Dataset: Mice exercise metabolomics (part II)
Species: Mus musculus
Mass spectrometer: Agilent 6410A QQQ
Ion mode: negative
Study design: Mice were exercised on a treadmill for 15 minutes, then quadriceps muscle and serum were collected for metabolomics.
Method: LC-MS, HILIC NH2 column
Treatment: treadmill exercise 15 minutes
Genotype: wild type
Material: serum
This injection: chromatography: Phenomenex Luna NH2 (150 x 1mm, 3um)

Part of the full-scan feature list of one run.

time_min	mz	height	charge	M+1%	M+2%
8.95	241.219	9.0e2	-	-	-
8.95	197.940	8.2e2	-	-	-
8.97	329.090	9.4e2	-	-	-
8.99	280.984	8.9e2	-	-	-
9.00	187.104	1.0e3	-	-	-
9.02	739.002	2.8e3	-	-	-
9.02	297.113	1.6e3	-	-	-
9.02	350.019	8.9e2	-	-	-
9.04	272.089	1.1e3	-	-	-
9.04	328.964	1.0e3	-	-	-
9.04	129.092	8.1e2	-	-	-
9.05	697.462	2.1e3	2	73	-
9.05	176.046	2.0e3	-	-	-
9.05	171.139	1.8e3	-	-	-
9.05	159.103	1.2e3	-	-	-
9.05	256.238	1.1e3	-	-	-
9.05	263.054	9.3e2	-	-	-
9.05	806.989	8.4e2	-	-	-
9.07	152.005	2.0e3	-	-	-
9.07	177.043	9.4e2	-	-	-
9.07	750.999	9.2e2	1	64	-
9.09	738.499	3.8e3	-	-	-
9.09	346.120	2.9e3	-	-	-
9.09	187.102	1.1e3	-	-	-
9.09	274.055	9.2e2	-	-	-
9.09	121.031	8.1e2	-	-	-
9.10	230.987	1.4e3	-	-	-
9.10	740.010	8.2e2	-	-	-
9.12	698.470	2.2e3	2	76	-
9.12	183.963	2.0e3	-	-	-
9.12	271.087	1.2e3	-	-	-
9.17	739.505	1.5e3	1	26	-
9.22	208.073	1.5e3	-	-	-
9.22	345.092	1.2e3	-	-	-
9.22	330.979	9.1e2	-	-	-
9.24	168.033	1.1e3	-	-	-
9.25	699.476	1.7e3	2	49	-
9.27	285.102	2.6e3	-	-	-
9.30	223.041	1.5e3	-	-	-
9.30	136.892	1.4e3	-	-	-
